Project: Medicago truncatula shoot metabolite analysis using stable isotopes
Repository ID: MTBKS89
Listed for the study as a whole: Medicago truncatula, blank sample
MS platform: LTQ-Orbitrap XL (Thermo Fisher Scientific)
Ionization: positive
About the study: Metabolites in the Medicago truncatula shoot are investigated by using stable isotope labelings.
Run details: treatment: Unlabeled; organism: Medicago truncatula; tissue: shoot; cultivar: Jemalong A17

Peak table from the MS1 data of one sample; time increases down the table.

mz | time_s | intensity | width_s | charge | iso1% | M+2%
331.100 | 1053 | 4.4e6 | 11 | 1 | 14 | 2
354.176 | 1053 | 3.6e6 | 9 | 1 | 15 | 1
639.212 | 1053 | 2.6e6 | 9 | 1 | 27 | 5
291.108 | 1053 | 1.8e6 | 9 | 1 | 12 | 2
231.050 | 1053 | 1.3e6 | 9 | 1 | 10 | -
328.092 | 1053 | 1.0e6 | 9 | 2 | 25 | -
194.550 | 1053 | 9.2e5 | 13 | 2 | 16 | -
356.156 | 1065 | 1.4e6 | 10 | 1 | 15 | 2
345.131 | 1072 | 3.8e6 | 8 | 1 | 18 | 1
386.203 | 1072 | 8.8e5 | 6 | - | - | -
573.266 | 1074 | 1.5e6 | 7 | 1 | 28 | 4
549.221 | 1075 | 2.1e6 | 7 | 1 | 25 | -
231.171 | 1075 | 1.4e6 | 9 | 1 | 10 | -
543.220 | 1075 | 1.1e6 | 7 | 1 | 26 | -
205.097 | 1076 | 9.4e7 | 9 | 1 | 12 | 1
188.071 | 1076 | 2.3e7 | 9 | 1 | 12 | 1
409.188 | 1076 | 1.0e7 | 7 | 1 | 25 | 2
569.272 | 1078 | 8.1e6 | 8 | 1 | 30 | 5
601.262 | 1079 | 1.1e6 | 8 | 1 | 28 | -
382.208 | 1081 | 2.4e6 | 8 | 1 | 16 | -
353.135 | 1086 | 9.5e5 | 9 | 1 | 16 | -
277.166 | 1090 | 3.9e6 | 8 | 1 | 15 | 1
421.146 | 1098 | 1.1e6 | 9 | 1 | 19 | -
509.189 | 1100 | 9.1e5 | 9 | 1 | 26 | -
326.145 | 1105 | 1.7e6 | 10 | 1 | 13 | -
399.177 | 1109 | 1.3e6 | 8 | - | - | -
433.135 | 1111 | 3.3e6 | 8 | 1 | 20 | 2
478.193 | 1111 | 1.3e6 | 8 | 1 | 22 | -
342.176 | 1113 | 1.2e6 | 9 | 1 | 14 | -
340.161 | 1124 | 3.3e6 | 11 | 1 | 15 | 1
319.152 | 1124 | 8.7e5 | 8 | 1 | 15 | 3
312.166 | 1132 | 4.3e6 | 8 | 1 | 12 | 1
295.139 | 1132 | 1.5e6 | 8 | 1 | 13 | -
317.121 | 1132 | 1.4e6 | 10 | 1 | 13 | -
428.213 | 1140 | 2.5e6 | 9 | 1 | 19 | 1
400.182 | 1140 | 2.0e6 | 8 | 1 | 16 | -
434.203 | 1140 | 1.4e6 | 8 | 1 | 21 | 2
405.137 | 1140 | 1.1e6 | 9 | 1 | 15 | -
422.239 | 1142 | 2.6e6 | 7 | 1 | 20 | -
887.245 | 1147 | 2.5e6 | 8 | 1 | 40 | 11
433.135 | 1149 | 5.9e7 | 8 | 1 | 20 | 4
478.193 | 1149 | 9.5e6 | 9 | 1 | 23 | 3
455.117 | 1149 | 6.8e6 | 9 | 1 | 20 | 3
865.263 | 1149 | 4.0e6 | 8 | 1 | 39 | 11
882.289 | 1149 | 2.5e6 | 8 | 1 | 38 | 11
772.289 | 1149 | 2.5e6 | 6 | 1 | 32 | 8
127.039 | 1149 | 1.6e6 | 8 | 1 | 6 | -
755.262 | 1149 | 1.4e6 | 6 | 1 | 31 | 6
910.321 | 1149 | 1.1e6 | 8 | 1 | 43 | 12
340.161 | 1150 | 1.8e7 | 10 | 1 | 14 | 1
662.288 | 1150 | 6.1e6 | 8 | 1 | 30 | 6
368.192 | 1150 | 5.6e6 | 10 | 1 | 18 | 1
345.116 | 1150 | 2.1e6 | 11 | 1 | 13 | 2
667.244 | 1150 | 1.2e6 | 8 | 1 | 29 | 6
249.061 | 1150 | 1.1e6 | 8 | 1 | 11 | -
344.135 | 1152 | 1.3e6 | 9 | 1 | 14 | -
439.218 | 1153 | 2.6e6 | 7 | 1 | 19 | 2
484.276 | 1153 | 1.0e6 | 9 | 1 | 26 | -
277.166 | 1161 | 3.6e6 | 8 | 1 | 15 | -
409.161 | 1165 | 8.7e5 | 10 | 1 | 22 | -
452.213 | 1174 | 1.2e6 | 11 | 1 | 23 | -
406.208 | 1176 | 8.5e5 | 9 | 1 | 18 | -
510.255 | 1181 | 1.2e6 | 9 | 1 | 23 | -
523.204 | 1183 | 9.9e5 | 8 | 1 | 23 | -
364.124 | 1187 | 3.6e6 | 8 | 1 | 16 | 1
392.156 | 1187 | 1.0e6 | 8 | 1 | 16 | -
374.145 | 1191 | 2.1e6 | 8 | 1 | 18 | -
302.124 | 1198 | 1.0e6 | 10 | 1 | 15 | -
406.208 | 1202 | 1.9e6 | 8 | 1 | 20 | -
434.203 | 1206 | 2.3e6 | 8 | 1 | 21 | -
435.187 | 1208 | 2.5e6 | 14 | 1 | 21 | 2
480.245 | 1208 | 9.2e5 | 16 | 1 | 23 | 3
209.154 | 1212 | 1.3e6 | 6 | - | - | -
683.293 | 1212 | 8.5e5 | 10 | 1 | 37 | 6
307.093 | 1214 | 3.5e6 | 11 | 1 | 15 | 1
406.244 | 1215 | 7.3e6 | 9 | 1 | 22 | -
209.154 | 1215 | 5.4e6 | 7 | 1 | 14 | -
434.276 | 1215 | 4.6e6 | 9 | 1 | 22 | 2
411.200 | 1215 | 1.5e6 | 9 | 1 | 18 | -
227.164 | 1215 | 1.3e6 | 9 | 1 | 12 | -
794.455 | 1215 | 9.3e5 | 7 | 1 | 41 | -
340.161 | 1219 | 2.6e6 | 9 | 1 | 14 | 2
454.229 | 1219 | 1.6e6 | 13 | 1 | 20 | 2
368.192 | 1219 | 9.5e5 | 9 | 1 | 17 | -
393.166 | 1221 | 9.9e5 | 9 | 1 | 22 | -
438.224 | 1221 | 9.8e5 | 15 | 1 | 22 | -
387.202 | 1222 | 6.4e6 | 9 | 1 | 21 | 1
432.260 | 1222 | 3.3e6 | 9 | 1 | 22 | 2
225.149 | 1222 | 1.9e6 | 9 | 1 | 16 | -
409.184 | 1222 | 1.2e6 | 9 | 1 | 19 | -
607.130 | 1242 | 2.7e6 | 9 | 1 | 29 | 5
340.161 | 1242 | 1.0e6 | 11 | 1 | 12 | -
508.240 | 1244 | 1.8e6 | 8 | 1 | 22 | -
370.171 | 1248 | 1.2e6 | 9 | 1 | 17 | -
335.134 | 1248 | 8.8e5 | 9 | 1 | 15 | -
395.192 | 1255 | 1.7e6 | 9 | 1 | 18 | -
452.214 | 1257 | 9.6e5 | 11 | 1 | 20 | -
326.218 | 1259 | 4.1e6 | 11 | 1 | 15 | -
281.160 | 1259 | 2.7e6 | 8 | 1 | 12 | -
298.186 | 1259 | 1.9e6 | 11 | 1 | 14 | -
303.142 | 1259 | 1.5e6 | 11 | 1 | 13 | -
390.140 | 1259 | 1.5e6 | 8 | 1 | 18 | -
119.107 | 1259 | 1.1e6 | 8 | 1 | 6 | -
345.145 | 1265 | 3.0e6 | 8 | 1 | 21 | -
408.214 | 1265 | 9.1e5 | 8 | 1 | 23 | -
363.156 | 1265 | 8.6e5 | 8 | 1 | 17 | -
352.233 | 1276 | 4.1e6 | 8 | 1 | 18 | -
307.176 | 1276 | 1.9e6 | 8 | 1 | 15 | -
324.202 | 1276 | 8.4e5 | 8 | 1 | 16 | -
340.161 | 1280 | 6.5e6 | 9 | 1 | 15 | 2
345.116 | 1280 | 1.9e6 | 9 | 1 | 15 | -
662.288 | 1280 | 1.1e6 | 8 | 1 | 26 | -
368.192 | 1280 | 1.0e6 | 9 | 1 | 16 | -
681.278 | 1282 | 7.1e6 | 9 | 1 | 37 | 7
1003.405 | 1282 | 1.1e6 | 7 | 1 | 49 | 15
514.219 | 1285 | 1.4e6 | 8 | 1 | 29 | 3
352.233 | 1289 | 3.2e6 | 11 | 1 | 17 | -
307.176 | 1289 | 1.4e6 | 11 | 1 | 16 | -
445.135 | 1289 | 1.3e6 | 9 | 1 | 19 | -
475.145 | 1292 | 8.4e5 | 9 | 1 | 20 | -
473.203 | 1296 | 2.0e6 | 9 | 1 | 24 | 3
490.229 | 1296 | 9.7e5 | 9 | 1 | 28 | -
403.208 | 1300 | 9.2e5 | 10 | 1 | 19 | -
385.186 | 1302 | 2.2e6 | 9 | 1 | 21 | -
332.153 | 1302 | 1.6e6 | 9 | 1 | 16 | -
492.245 | 1305 | 3.5e7 | 12 | 1 | 24 | 4
966.456 | 1305 | 1.5e7 | 8 | 1 | 50 | 16
209.154 | 1305 | 1.5e7 | 8 | 1 | 14 | 1
520.276 | 1305 | 9.5e6 | 8 | 1 | 28 | 4
497.200 | 1305 | 6.0e6 | 12 | 1 | 26 | 3
475.218 | 1305 | 4.5e6 | 8 | 1 | 24 | 3
971.411 | 1305 | 3.1e6 | 8 | 1 | 48 | 14
457.208 | 1305 | 2.0e6 | 8 | 1 | 25 | 2
257.086 | 1305 | 1.5e6 | 12 | 2 | 25 | -
494.192 | 1305 | 1.2e6 | 8 | 2 | 46 | -
384.187 | 1305 | 1.0e6 | 10 | - | - | -
107.384 | 1305 | 9.2e5 | 8 | - | - | -
412.219 | 1305 | 8.5e5 | 8 | 1 | 34 | -
352.161 | 1314 | 2.6e6 | 11 | 1 | 16 | 1
374.229 | 1316 | 8.6e5 | 8 | 1 | 17 | -
393.176 | 1318 | 7.0e6 | 10 | 1 | 19 | 1
410.203 | 1318 | 1.8e6 | 10 | 1 | 17 | -
415.158 | 1318 | 1.7e6 | 10 | 1 | 18 | -
438.234 | 1318 | 1.6e6 | 10 | 1 | 23 | -
249.061 | 1318 | 1.2e6 | 10 | 1 | 11 | -
375.166 | 1318 | 1.1e6 | 10 | 1 | 19 | -
473.203 | 1326 | 1.3e6 | 12 | 1 | 26 | -
624.287 | 1328 | 3.1e6 | 8 | 1 | 30 | 6
360.129 | 1328 | 2.7e6 | 8 | 1 | 16 | 1
681.278 | 1330 | 1.1e6 | 12 | 1 | 38 | -
252.087 | 1334 | 4.4e6 | 18 | 1 | 14 | 1
514.219 | 1334 | 1.2e6 | 10 | 1 | 28 | -
418.208 | 1336 | 1.6e6 | 8 | 1 | 21 | -
221.118 | 1336 | 8.8e5 | 10 | 1 | 14 | -
370.244 | 1338 | 3.1e6 | 8 | 1 | 16 | -
364.197 | 1339 | 1.8e6 | 9 | 1 | 16 | -
333.167 | 1339 | 1.2e6 | 8 | 1 | 15 | -
321.145 | 1341 | 4.2e6 | 7 | 1 | 18 | -
366.203 | 1341 | 9.6e5 | 7 | 1 | 18 | -
295.093 | 1343 | 1.1e6 | 9 | 1 | 13 | -
431.098 | 1345 | 4.9e6 | 10 | 1 | 24 | 2
549.125 | 1347 | 1.1e6 | 8 | 1 | 29 | -
616.282 | 1353 | 2.4e6 | 9 | 1 | 28 | -
492.245 | 1355 | 1.8e6 | 8 | 1 | 23 | -
503.250 | 1358 | 7.7e6 | 10 | 1 | 26 | 4
525.232 | 1358 | 1.0e6 | 10 | 1 | 27 | 3
548.308 | 1358 | 9.4e5 | 10 | 1 | 32 | -
431.098 | 1363 | 5.8e6 | 8 | 1 | 22 | 2
395.192 | 1367 | 7.2e6 | 11 | 1 | 19 | 1
417.174 | 1367 | 1.7e6 | 11 | 1 | 19 | -
377.181 | 1367 | 1.6e6 | 9 | 1 | 19 | -
412.218 | 1369 | 3.7e6 | 11 | 1 | 20 | 2
440.250 | 1369 | 1.3e6 | 11 | 1 | 20 | -
321.145 | 1371 | 2.9e6 | 9 | 1 | 16 | -
374.145 | 1372 | 3.3e6 | 9 | 1 | 19 | 1
384.187 | 1372 | 1.6e6 | 9 | 1 | 16 | -
367.161 | 1372 | 1.1e6 | 9 | 1 | 16 | -
623.125 | 1374 | 3.0e6 | 11 | 1 | 30 | 6
697.273 | 1380 | 1.8e6 | 9 | 1 | 37 | -
505.265 | 1385 | 4.1e6 | 9 | 1 | 28 | 3
366.176 | 1385 | 8.8e5 | 11 | 1 | 17 | -
393.176 | 1389 | 2.5e6 | 9 | 1 | 17 | -
410.203 | 1389 | 1.8e6 | 11 | 1 | 17 | -
438.234 | 1389 | 1.4e6 | 9 | 1 | 21 | -
252.087 | 1397 | 1.9e6 | 8 | 1 | 13 | -
183.186 | 1399 | 1.7e6 | 6 | 1 | 13 | -
384.187 | 1400 | 2.4e7 | 8 | 1 | 17 | 1
412.218 | 1400 | 8.5e6 | 8 | 1 | 18 | 1
389.142 | 1400 | 5.4e6 | 9 | 1 | 17 | 1
750.340 | 1400 | 2.8e6 | 8 | 1 | 33 | 8
367.161 | 1402 | 6.4e6 | 8 | 1 | 17 | 2
349.150 | 1402 | 3.7e6 | 8 | 1 | 16 | 1
231.050 | 1402 | 2.4e6 | 8 | 1 | 10 | 2
733.314 | 1402 | 1.7e6 | 6 | 1 | 34 | 8
331.139 | 1402 | 1.2e6 | 8 | 1 | 17 | -
203.057 | 1402 | 1.0e6 | 11 | 2 | 16 | -
145.123 | 1402 | 1.0e6 | 6 | - | - | -
776.356 | 1403 | 8.5e5 | 9 | 1 | 32 | 6
542.215 | 1408 | 2.0e6 | 9 | 1 | 30 | 5
145.123 | 1408 | 1.4e6 | 9 | 1 | 9 | -
410.203 | 1409 | 2.4e7 | 9 | 1 | 20 | 2
393.176 | 1409 | 1.7e7 | 9 | 1 | 19 | 1
438.234 | 1409 | 1.3e7 | 9 | 1 | 21 | 2
415.158 | 1409 | 5.9e6 | 9 | 1 | 18 | 1
802.372 | 1409 | 1.9e6 | 7 | 1 | 35 | 8
375.166 | 1409 | 1.4e6 | 9 | 1 | 21 | -
216.065 | 1409 | 1.3e6 | 9 | 2 | 16 | -
476.193 | 1411 | 8.4e5 | 9 | 1 | 23 | -
471.187 | 1412 | 2.2e6 | 9 | 1 | 25 | 3
393.176 | 1423 | 2.3e7 | 9 | 1 | 19 | 1
410.203 | 1423 | 2.1e7 | 9 | 1 | 20 | 2
438.234 | 1423 | 1.4e7 | 9 | 1 | 21 | 2
415.158 | 1423 | 5.7e6 | 9 | 1 | 19 | 1
802.372 | 1423 | 2.4e6 | 8 | 1 | 39 | 11
785.346 | 1423 | 1.6e6 | 6 | 1 | 36 | 8
375.166 | 1423 | 1.3e6 | 9 | 1 | 19 | 6
807.328 | 1423 | 1.0e6 | 8 | 1 | 39 | 10
783.178 | 1432 | 3.9e6 | 9 | 1 | 40 | 11
503.119 | 1435 | 1.7e6 | 9 | 1 | 25 | 3
436.218 | 1437 | 7.0e6 | 9 | 1 | 22 | 2
371.207 | 1437 | 1.4e6 | 9 | 1 | 23 | -
433.171 | 1437 | 1.1e6 | 11 | 1 | 20 | -
305.150 | 1441 | 2.5e6 | 11 | 1 | 19 | -
695.294 | 1445 | 7.5e6 | 9 | 1 | 38 | 8
410.229 | 1446 | 1.2e6 | 9 | 1 | 22 | -
365.171 | 1446 | 1.2e6 | 9 | 1 | 22 | -
419.192 | 1448 | 3.2e6 | 9 | 1 | 22 | -
441.174 | 1448 | 2.8e6 | 9 | 1 | 20 | 2
249.061 | 1448 | 2.1e6 | 9 | 1 | 10 | -
464.250 | 1448 | 1.6e6 | 9 | 1 | 22 | -
554.188 | 1452 | 2.8e6 | 8 | 1 | 29 | -
450.198 | 1452 | 2.7e6 | 10 | 1 | 23 | 2
415.161 | 1452 | 1.8e6 | 10 | 1 | 20 | -
537.161 | 1452 | 1.3e6 | 8 | 1 | 28 | -
562.193 | 1456 | 9.3e5 | 10 | 1 | 28 | -
291.098 | 1458 | 1.5e7 | 10 | 1 | 15 | 1
975.205 | 1458 | 1.9e6 | 12 | 1 | 47 | 14
313.080 | 1458 | 1.1e6 | 10 | 1 | 15 | -
308.125 | 1458 | 9.3e5 | 10 | 1 | 14 | -
490.229 | 1460 | 1.3e6 | 8 | 1 | 22 | -
945.195 | 1460 | 1.2e6 | 13 | 1 | 49 | 13
458.239 | 1471 | 9.6e5 | 11 | 1 | 24 | -
476.250 | 1477 | 6.6e6 | 9 | 1 | 24 | 3
481.205 | 1477 | 1.4e6 | 14 | 1 | 24 | 2
175.148 | 1477 | 1.1e6 | 19 | 1 | 16 | -
388.161 | 1479 | 3.2e6 | 10 | 1 | 19 | -
289.165 | 1485 | 2.2e6 | 8 | 1 | 14 | -
306.192 | 1485 | 1.0e6 | 11 | 1 | 17 | -
436.218 | 1487 | 2.1e6 | 9 | 1 | 20 | -
1253.581 | 1496 | 1.5e6 | 11 | 1 | 64 | 23
1385.623 | 1498 | 2.6e6 | 11 | 1 | 71 | 30
712.289 | 1498 | 1.8e6 | 13 | 2 | 70 | -
1402.650 | 1498 | 1.4e6 | 13 | 1 | 71 | 30
526.219 | 1501 | 6.5e6 | 9 | 1 | 30 | 5
447.093 | 1501 | 1.1e6 | 11 | 1 | 22 | -
586.204 | 1503 | 1.4e6 | 9 | 1 | 31 | -
488.271 | 1509 | 7.9e6 | 8 | 1 | 23 | 3
471.244 | 1509 | 1.3e6 | 8 | 1 | 21 | -
493.226 | 1509 | 1.1e6 | 8 | 1 | 21 | -
516.302 | 1509 | 8.9e5 | 8 | 1 | 24 | -
476.250 | 1513 | 1.3e6 | 11 | 1 | 27 | -
712.272 | 1513 | 9.2e5 | 11 | 1 | 39 | 9
1121.575 | 1515 | 1.9e6 | 9 | 1 | 65 | 22
563.140 | 1515 | 1.4e6 | 9 | 1 | 28 | -
1416.630 | 1517 | 9.5e5 | 9 | 1 | 74 | 28
447.093 | 1520 | 8.5e5 | 11 | 1 | 25 | -
457.207 | 1522 | 1.4e7 | 13 | 1 | 24 | 3
502.265 | 1522 | 1.7e6 | 11 | 1 | 28 | 2
479.190 | 1522 | 1.2e6 | 9 | 1 | 22 | -
439.197 | 1522 | 8.4e5 | 11 | 1 | 25 | -
474.234 | 1522 | 8.4e5 | 11 | 1 | 28 | -
1253.581 | 1524 | 2.4e6 | 18 | 1 | 66 | 25
1121.538 | 1531 | 2.1e6 | 9 | 1 | 61 | 20
1385.624 | 1531 | 1.8e6 | 11 | 1 | 69 | 29
712.289 | 1531 | 1.3e6 | 13 | 2 | 66 | -
1402.650 | 1531 | 9.9e5 | 13 | 1 | 70 | 31
1138.566 | 1531 | 8.4e5 | 9 | 1 | 56 | 18
829.183 | 1535 | 3.3e6 | 11 | 1 | 42 | 11
1135.518 | 1535 | 1.4e6 | 11 | 1 | 59 | 22
1267.561 | 1537 | 1.4e6 | 9 | 1 | 61 | 22
1284.587 | 1537 | 1.2e6 | 9 | 1 | 64 | 23
653.258 | 1537 | 1.1e6 | 9 | 2 | 63 | -
1121.539 | 1544 | 1.3e6 | 9 | 1 | 61 | -
1253.581 | 1547 | 4.7e6 | 11 | 1 | 79 | 34
1270.608 | 1547 | 1.8e6 | 13 | 1 | 61 | 25
646.268 | 1547 | 1.2e6 | 13 | 2 | 67 | -
459.223 | 1549 | 3.5e6 | 11 | 1 | 25 | 2
1135.518 | 1551 | 1.7e6 | 8 | 1 | 58 | 23
1152.545 | 1551 | 1.4e6 | 8 | 1 | 59 | 20
799.173 | 1553 | 1.3e7 | 12 | 1 | 43 | 11
769.162 | 1553 | 4.1e6 | 12 | 1 | 39 | 10
502.287 | 1553 | 1.1e6 | 8 | 1 | 24 | 38
1223.571 | 1557 | 1.6e6 | 10 | 1 | 60 | 23
1091.529 | 1557 | 1.3e6 | 12 | 1 | 59 | 20
1121.539 | 1559 | 2.5e6 | 11 | - | - | -
1240.598 | 1559 | 1.4e6 | 10 | 1 | 55 | 22
631.297 | 1561 | 1.9e6 | 11 | 2 | 68 | -
1138.566 | 1561 | 1.8e6 | 9 | 1 | 57 | 21
1261.587 | 1561 | 1.5e6 | 9 | 1 | 64 | 26
392.192 | 1563 | 3.7e6 | 9 | 1 | 18 | -
375.166 | 1563 | 2.3e6 | 9 | 1 | 19 | -
397.148 | 1563 | 1.0e6 | 9 | 1 | 18 | -
436.219 | 1565 | 2.7e6 | 11 | 1 | 20 | -
1122.535 | 1568 | 3.5e6 | 11 | 1 | 57 | 20
1105.508 | 1568 | 2.0e6 | 11 | 1 | 58 | 17
973.465 | 1568 | 1.7e6 | 11 | 1 | 57 | 16
572.231 | 1568 | 1.2e6 | 11 | 2 | 54 | -
841.423 | 1568 | 1.1e6 | 9 | 1 | 38 | 11
695.365 | 1568 | 9.7e5 | 9 | 1 | 40 | 8
417.130 | 1570 | 1.3e6 | 9 | 1 | 20 | -
409.208 | 1572 | 1.8e6 | 9 | 1 | 19 | -
353.145 | 1572 | 1.4e6 | 9 | 1 | 15 | -
426.234 | 1572 | 1.3e6 | 9 | 1 | 20 | -
1091.528 | 1579 | 9.7e6 | 14 | 1 | 58 | 20
1108.555 | 1579 | 7.0e6 | 17 | 1 | 56 | 20
959.486 | 1579 | 5.7e6 | 12 | 1 | 50 | 16
813.428 | 1579 | 1.6e6 | 12 | 1 | 45 | 11
929.476 | 1579 | 8.5e5 | 14 | 1 | 49 | 14
565.242 | 1582 | 2.4e6 | 19 | 2 | 53 | -
1113.511 | 1582 | 1.1e6 | 19 | 1 | 56 | 17
990.492 | 1587 | 2.0e6 | 10 | 1 | 52 | 16
973.466 | 1587 | 1.0e6 | 10 | 1 | 51 | 18
769.162 | 1592 | 1.5e6 | 12 | 1 | 40 | 10
959.486 | 1596 | 1.0e7 | 12 | 1 | 53 | 18
976.513 | 1596 | 4.7e6 | 12 | 1 | 54 | 17
519.333 | 1596 | 4.5e6 | 12 | 1 | 34 | 5
827.444 | 1596 | 2.3e6 | 12 | 1 | 49 | 12
473.327 | 1596 | 1.7e6 | 12 | 1 | 27 | 4
797.433 | 1596 | 1.6e6 | 12 | 1 | 43 | 11
665.391 | 1596 | 1.5e6 | 12 | 1 | 41 | 9
813.428 | 1596 | 1.4e6 | 12 | 1 | 42 | 11
501.322 | 1596 | 1.1e6 | 12 | 1 | 32 | 4
981.468 | 1596 | 1.0e6 | 12 | 1 | 55 | 16
799.173 | 1605 | 2.9e6 | 12 | 1 | 41 | 11
987.481 | 1610 | 4.4e6 | 9 | 1 | 52 | 17
1004.508 | 1610 | 2.8e6 | 9 | 1 | 53 | 17
825.428 | 1610 | 1.1e6 | 9 | 1 | 45 | -
513.218 | 1610 | 8.7e5 | 9 | 2 | 52 | -
478.193 | 1619 | 2.6e6 | 9 | 1 | 22 | -
461.166 | 1619 | 9.6e5 | 9 | 1 | 22 | 3
647.272 | 1625 | 2.4e6 | 10 | 1 | 39 | 8
524.204 | 1627 | 1.0e6 | 9 | 1 | 30 | -
500.271 | 1629 | 1.9e7 | 9 | 1 | 23 | 3
505.226 | 1629 | 5.3e6 | 9 | 1 | 23 | 3
528.302 | 1629 | 4.4e6 | 9 | 1 | 24 | 4
483.245 | 1629 | 3.1e6 | 9 | 1 | 24 | 3
982.508 | 1629 | 2.3e6 | 7 | 1 | 48 | 15
249.061 | 1629 | 1.4e6 | 11 | 1 | 9 | -
261.099 | 1629 | 8.4e5 | 9 | 2 | 23 | -
1105.545 | 1633 | 1.4e6 | 8 | 1 | 54 | 23
975.518 | 1637 | 2.8e6 | 7 | 1 | 55 | 17
588.287 | 1638 | 1.2e7 | 9 | 1 | 27 | 5
593.243 | 1638 | 2.1e6 | 9 | 1 | 25 | 5
1158.541 | 1638 | 9.7e5 | 7 | 1 | 50 | -
616.319 | 1638 | 8.6e5 | 9 | 1 | 29 | -
547.146 | 1640 | 8.6e6 | 9 | 1 | 30 | 4
582.183 | 1640 | 2.2e6 | 9 | 1 | 27 | 5
485.312 | 1640 | 1.2e6 | 9 | 1 | 28 | -
574.272 | 1645 | 2.3e6 | 11 | 1 | 27 | 4
1089.513 | 1648 | 1.9e6 | 11 | 1 | 57 | 19
1221.555 | 1648 | 1.9e6 | 11 | 1 | 64 | 24
630.255 | 1648 | 1.4e6 | 11 | 2 | 67 | -
957.471 | 1648 | 1.1e6 | 11 | 1 | 50 | 14
252.217 | 1648 | 1.1e6 | 13 | 1 | 14 | -
1238.581 | 1650 | 3.5e6 | 11 | 1 | 60 | 23
483.245 | 1650 | 2.1e6 | 14 | 1 | 24 | 3
503.338 | 1650 | 8.4e5 | 11 | 1 | 35 | -
1224.603 | 1655 | 1.1e6 | 10 | 1 | 66 | 24
498.255 | 1655 | 1.0e6 | 12 | 1 | 25 | -
436.218 | 1655 | 9.5e5 | 12 | 1 | 20 | -
561.125 | 1657 | 9.1e5 | 9 | 1 | 26 | -
500.271 | 1666 | 3.0e6 | 9 | 1 | 25 | 3
505.226 | 1666 | 9.2e5 | 9 | 1 | 21 | -
750.377 | 1671 | 2.0e6 | 11 | 1 | 32 | 8
1106.539 | 1676 | 6.2e6 | 12 | 1 | 57 | 20
825.428 | 1676 | 1.4e6 | 14 | 1 | 46 | 12
547.146 | 1676 | 9.1e5 | 9 | 1 | 27 | -
1089.512 | 1678 | 4.1e6 | 12 | 1 | 57 | 19
957.470 | 1678 | 2.5e6 | 12 | 1 | 51 | 17
503.338 | 1678 | 1.7e6 | 14 | 1 | 35 | 5
679.370 | 1678 | 1.4e6 | 14 | 1 | 38 | 8
457.332 | 1678 | 1.4e6 | 16 | 1 | 31 | 5
1111.495 | 1678 | 1.1e6 | 12 | 1 | 57 | 19
564.234 | 1678 | 9.9e5 | 14 | 2 | 57 | -
584.747 | 1678 | 9.7e5 | 12 | 2 | 64 | -
517.135 | 1680 | 1.4e6 | 9 | 1 | 27 | -
1092.560 | 1685 | 1.5e6 | 9 | 1 | 58 | 20
1075.534 | 1685 | 1.2e6 | 11 | 1 | 61 | 21
486.255 | 1689 | 3.8e6 | 11 | 1 | 22 | 2
469.229 | 1689 | 2.8e6 | 11 | 1 | 22 | 2
514.287 | 1689 | 1.0e6 | 11 | 1 | 24 | -
491.211 | 1689 | 9.6e5 | 11 | 1 | 21 | -
379.161 | 1689 | 8.5e5 | 11 | 1 | 16 | -
571.312 | 1694 | 8.7e6 | 11 | 1 | 32 | 6
606.350 | 1694 | 1.3e6 | 13 | 1 | 28 | 6
611.305 | 1694 | 8.5e5 | 13 | 1 | 30 | 5
974.498 | 1696 | 5.8e6 | 15 | 1 | 50 | 16
457.332 | 1696 | 3.8e6 | 13 | 1 | 31 | 5
503.338 | 1696 | 3.8e6 | 13 | 1 | 34 | 5
679.370 | 1696 | 3.8e6 | 13 | 1 | 38 | 8
